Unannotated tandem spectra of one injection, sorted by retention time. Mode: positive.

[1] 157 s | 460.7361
86.0972	95
114.0576	95
120.0813	147
158.1065	78
160.9928	76
234.0425	78
254.1722	100
263.1351	999
264.1449	285
286.1572	109
288.8326	88
290.1529	123
321.6687	83
338.9648	85
340.9197	81
350.1765	173
354.7595	116
355.2004	150
369.6937	102
387.2067	90
396.2486	90
420.1663	104
424.2265	152
425.2117	109
427.9881	78
433.2180	83
451.7305	154
460.7363	216

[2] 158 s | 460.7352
84.0893	62
120.0846	139
217.1376	99
254.1634	114
263.0940	85
263.1398	999
264.1415	316
265.1433	79
268.1367	77
285.1857	79
290.1507	62
321.1623	74
329.6818	80
330.1712	65
330.6642	82
346.6744	80
350.1704	157
351.1732	67
363.0485	67
369.1946	79
370.1791	64
378.1965	164
378.6968	112
379.2253	60
397.1064	65
424.2307	191
452.2349	62
460.7368	346

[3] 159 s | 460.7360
112.0876	106
143.1082	63
166.0875	63
196.8924	77
198.1328	68
217.0967	70
257.9843	54
263.1406	999
264.1422	269
265.1473	75
280.0225	95
319.2340	56
320.6544	54
329.6712	131
351.1752	108
355.1940	79
367.2108	61
369.1827	124
378.1304	68
378.1908	149
378.7010	104
379.2024	56
387.1716	86
393.9963	61
395.8016	56
399.0832	75
401.2817	52
460.7388	165

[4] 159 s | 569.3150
132.9852	52
156.1019	60
235.9278	31
239.1036	101
269.0932	50
336.9345	50
395.0022	50
425.9224	37
454.0885	35
455.3692	43
466.6675	66
493.2513	74
546.4975	70
551.7878	45
566.2108	31
566.3351	46
569.3162	999

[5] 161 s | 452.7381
157.1034	65
157.1363	65
166.0850	55
185.0733	57
195.1040	62
197.0159	54
230.1987	55
246.1224	55
254.1629	209
262.9382	60
263.1392	999
264.1403	152
270.1511	54
285.1656	57
299.1595	109
301.1267	60
321.6859	57
329.8571	54
350.1791	125
356.2046	62
361.1803	99
370.1919	189
370.7053	94
380.2412	59
408.2156	60
443.7317	100
447.0060	65
450.4029	65

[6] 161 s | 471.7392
86.0963	999
87.1001	336
132.1031	688
175.0739	238
188.9193	171
201.1221	383
231.1247	155
245.1881	259
250.9531	197
262.1016	160
291.9816	181
296.1432	171
309.9263	212
322.9060	181
323.9980	176
324.1419	290
332.1838	186
340.6540	274
344.9509	280
349.1534	223
350.1510	336
360.8978	191
374.6614	254
407.6612	233
415.9833	228
450.6716	248
456.7062	264
457.2011	186

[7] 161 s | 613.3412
129.1042	59
152.0706	41
255.1280	67
358.7263	33
358.8533	62
372.1656	35
388.9722	49
397.0515	32
427.1636	55
437.0857	39
448.8905	29
457.0263	103
459.6857	41
470.0787	29
473.8332	54
482.9316	35
486.7045	48
492.0875	42
496.6724	36
497.8436	48
523.9981	61
536.0605	56
549.7603	41
563.1067	30
577.2966	82
580.3375	49
589.9101	32
613.3447	999

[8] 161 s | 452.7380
135.0000	79
182.1562	121
185.0903	109
195.1189	129
210.9738	109
226.1968	208
228.1636	84
263.1411	999
264.1547	311
266.7396	93
273.1918	93
282.8689	81
285.1556	118
327.2918	157
328.2877	107
336.2344	185
347.1956	247
348.2044	104
350.1597	95
361.7103	93
367.8420	79
370.2025	112
375.0398	104
377.1721	79
416.2339	93
430.2338	98
435.3306	326
436.3417	143

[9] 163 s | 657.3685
83.0184	48
140.0645	40
287.1519	43
302.0210	40
313.9130	41
314.9142	35
381.0138	43
393.7988	65
405.1020	57
414.0510	48
476.8648	34
501.8040	26
514.9662	32
516.8485	62
521.9930	47
527.1471	38
530.9343	26
537.0063	54
548.9167	34
553.3364	48
566.9545	29
598.5381	62
604.0544	54
606.8620	32
612.8354	37
617.9265	44
654.4152	28
657.3705	999

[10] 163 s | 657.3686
182.0938	41
226.9642	64
258.9437	50
384.9153	48
405.0284	40
407.0214	42
432.8478	40
440.9541	35
455.1905	52
488.7717	41
495.7691	51
519.9240	38
546.7515	35
555.9362	65
571.9063	57
578.9979	35
582.8027	35
589.0286	33
596.7311	58
617.9905	33
622.0634	37
635.0859	42
651.8097	77
652.8929	81
654.2851	37
654.4109	33
655.4148	34
657.3643	999

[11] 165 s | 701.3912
133.0848	26
177.1175	28
207.0439	25
251.0945	26
272.9521	32
320.9081	25
353.2224	24
368.9279	26
385.0028	24
448.4317	30
460.9206	30
476.1990	34
480.8750	29
482.0631	28
495.9806	29
505.9153	31
525.1255	25
529.9193	28
546.8626	29
574.0073	24
626.8953	35
637.9974	28
642.6803	26
644.0130	999
645.0182	113
647.1313	27
663.7592	29
701.3972	564

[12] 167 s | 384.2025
89.0580	60
120.0812	83
220.9389	52
243.1163	34
256.9256	49
259.0314	58
274.0042	43
281.2905	38
284.9369	65
319.3112	51
320.9787	47
339.9938	56
373.9718	45
382.2084	43
384.2037	999

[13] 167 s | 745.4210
120.0660	83
129.0546	74
133.0907	77
135.0070	100
217.0467	137
264.1384	65
273.0189	65
348.9076	77
362.8911	54
408.7977	54
427.9158	80
520.9604	63
522.7784	83
540.0154	57
586.8867	71
600.8245	168
637.6655	97
643.9357	85
646.0428	63
656.8103	88
657.9859	80
662.8350	88
671.2874	60
685.1376	63
720.9368	63
743.3881	94
743.8804	77
745.4154	999

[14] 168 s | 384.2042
199.1280	96
265.1642	68
277.8751	93
285.2020	50
315.9015	109
325.2627	78
336.0927	90
336.9822	99
339.9446	102
341.2008	81
341.3086	68
346.8748	109
380.0648	59
384.2059	999

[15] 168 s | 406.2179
87.0069	63
90.0639	73
99.9860	80
133.0876	66
135.1028	87
149.0785	92
236.1310	87
251.8421	94
253.0513	49
256.8880	80
278.1663	61
290.9666	85
305.1715	42
344.9489	42
345.1357	73
348.1913	82
403.7296	78
406.2169	999

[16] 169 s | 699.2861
87.0412	88
120.0801	80
177.0836	155
195.0750	90
212.9678	82
216.0912	126
230.0778	85
240.1347	131
266.1565	113
324.1503	147
337.8577	82
373.1267	90
396.1292	77
445.1711	82
464.0056	103
465.5387	139
534.6903	131
594.2225	77
596.9658	126
611.7436	85
632.8737	75
640.3463	85
641.0226	85
641.2505	85
644.0107	999
654.2688	118
657.1364	90
680.7617	93

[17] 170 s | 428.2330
80.9510	142
166.0904	129
180.1049	110
214.9219	123
222.8355	91
245.0959	117
259.0880	91
259.8394	50
263.0426	54
264.9305	104
265.0065	126
267.1196	88
284.9046	158
299.1225	72
311.0112	69
387.0303	123
417.8102	101
428.2321	999

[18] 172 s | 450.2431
80.9479	53
89.0596	62
188.1040	64
211.9257	47
231.0551	58
255.2140	66
273.8965	46
316.7936	57
326.1143	47
330.9237	57
332.9260	73
341.2319	71
342.9162	53
348.8307	49
400.7864	55
405.9377	60
412.8120	44
428.0368	60
438.2358	55
450.2450	999

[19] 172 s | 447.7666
149.0182	527
172.0358	999
177.0698	916
177.1150	860
186.0738	999
211.1424	971
244.0763	916
254.9377	721
262.0081	916
268.8656	777
274.0960	500
283.1779	860
308.9659	583
317.1639	444
331.0240	999
334.8510	944
347.9473	583
358.1554	888
382.9926	583
406.8914	694
412.9404	638
432.9895	888

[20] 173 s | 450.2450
89.0581	82
111.9597	57
134.9986	63
140.0648	70
147.1134	59
168.0661	61
189.1652	70
199.0177	36
214.9126	65
225.0419	61
226.0532	57
236.9647	72
258.1528	61
276.1571	76
277.0998	76
315.0482	44
324.8302	57
324.8929	59
357.6687	67
363.0981	44
384.8507	61
408.9242	51
439.8539	72
447.1411	67
447.9427	63
448.2846	74
450.2455	999

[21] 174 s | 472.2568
80.9479	31
89.0573	91
137.0977	45
142.9402	36
144.0772	114
156.9591	42
166.0905	61
177.1105	43
192.8749	29
218.0426	39
231.0535	42
254.0505	51
283.1873	69
286.0832	31
298.1720	32
299.0871	106
316.1843	34
332.0465	27
355.9259	38
393.1951	66
403.2929	39
439.7573	42
447.0656	39
450.7789	36
461.7679	56
465.9489	34
468.1888	39
472.2594	999

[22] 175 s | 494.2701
104.0509	134
137.0590	124
144.0748	124
163.0404	148
166.0850	90
188.1011	134
210.0641	141
257.2003	134
259.8474	90
287.0206	134
314.8732	121
322.1063	111
384.9781	77
410.9460	164
412.0722	54
432.9530	57
492.2617	70
494.2666	999

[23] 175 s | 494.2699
107.0660	60
140.0731	55
243.0530	52
287.1399	49
300.8548	32
313.1861	56
319.1129	38
323.0891	41
337.1079	39
351.0868	38
373.0986	55
374.1003	43
412.2158	45
417.9442	38
419.0368	38
427.0063	32
427.0789	36
451.9796	45
457.0811	36
471.1585	31
473.1712	38
476.2037	31
479.2687	28
492.0124	41
492.2708	36
492.7257	32
494.2719	999

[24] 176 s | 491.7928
89.0595	999
124.0790	260
133.0865	446
151.0653	218
152.1106	232
155.0997	228
159.0157	181
166.0895	335
177.1105	381
188.1051	534
199.1268	209
232.1297	437
239.1143	190
241.0310	195
295.1725	181
311.2053	228
320.1280	307
327.2188	205
388.0385	223
405.0383	200
421.0107	223
431.1862	214
448.9968	186
459.4243	223
467.2049	228
469.5300	190
483.2898	372
489.2630	228

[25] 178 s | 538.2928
89.0567	32
165.9906	82
183.1167	41
221.1484	78
232.9389	48
233.0789	74
275.9636	59
306.2485	32
323.1437	59
334.9779	46
352.1119	63
358.9812	50
365.1393	52
371.1294	35
393.2104	71
399.0006	82
416.8480	39
421.1392	41
453.1016	45
457.7834	30
514.9077	43
527.7850	39
535.2811	106
538.2985	999

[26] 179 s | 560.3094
90.9751	91
163.1482	72
188.1003	117
223.1477	57
233.0863	64
255.1206	93
257.1976	69
303.1172	76
303.2043	62
306.0757	64
338.9521	67
380.7929	57
381.8574	55
383.0128	60
393.0090	79
400.9974	122
404.9891	67
448.7944	74
454.4405	86
465.8607	138
470.2663	60
497.0352	76
514.9387	72
519.9465	60
529.5667	98
532.8484	60
557.7870	93
560.3107	999

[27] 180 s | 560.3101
133.0731	108
166.0927	128
186.1176	142
199.0248	57
208.0586	88
222.8793	91
234.9795	98
303.0519	111
303.9345	111
382.0552	145
383.1776	81
387.1114	81
387.2183	155
398.3651	64
398.9841	125
405.2347	81
439.0710	159
450.1766	84
456.8507	125
461.3527	105
485.0889	91
491.0016	81
504.2678	91
523.9879	81
529.7221	149
543.8199	115
557.8076	101
560.3101	999

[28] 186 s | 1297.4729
121.0286	179
138.0556	564
168.0652	408
179.0310	216
185.1313	169
186.0776	239
204.0867	385
274.0936	999
366.1390	186
367.1469	295
656.8836	166
658.2356	183
698.3712	176
710.3251	166
1010.7454	196
1114.6726	169
1189.0625	279
1254.4788	252
1273.4921	219
1277.9934	232
1281.4504	163
1293.6685	222
1293.7211	236

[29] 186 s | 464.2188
133.0845	63
144.9938	86
169.0770	70
175.0740	108
196.8521	51
203.0854	88
209.0994	63
248.9612	61
250.9434	47
269.1336	55
270.0173	86
271.1716	57
275.0585	51
288.1555	63
289.2166	72
297.0449	47
297.0922	47
297.1220	225
297.9632	121
313.0824	49
357.0095	63
395.2158	53
404.1993	51
412.1239	65
442.8534	59
444.0051	104
450.1924	76
464.2204	999

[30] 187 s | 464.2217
99.0814	84
99.9870	112
136.0125	100
153.0984	131
163.0534	91
184.9359	140
213.1681	94
227.0648	109
272.2124	100
274.1110	78
288.1643	156
297.1310	165
311.0320	103
311.1336	109
313.7708	72
322.8344	84
365.8096	78
375.1641	94
391.9951	125
392.9413	91
403.1449	75
405.0298	100
408.4268	91
423.0779	103
430.2847	115
440.9948	94
447.2514	131
464.2179	999

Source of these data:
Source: Homo sapiens
MS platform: maXis
Preparation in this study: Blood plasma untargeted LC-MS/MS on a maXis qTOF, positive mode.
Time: 060 min after dosing
Clinical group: after antibiotics
Material: blood plasma
Method: LC-MS/MS positive mode maXis
Treatment: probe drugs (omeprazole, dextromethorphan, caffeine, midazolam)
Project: INN - Drug Metabolism Blood
Accession: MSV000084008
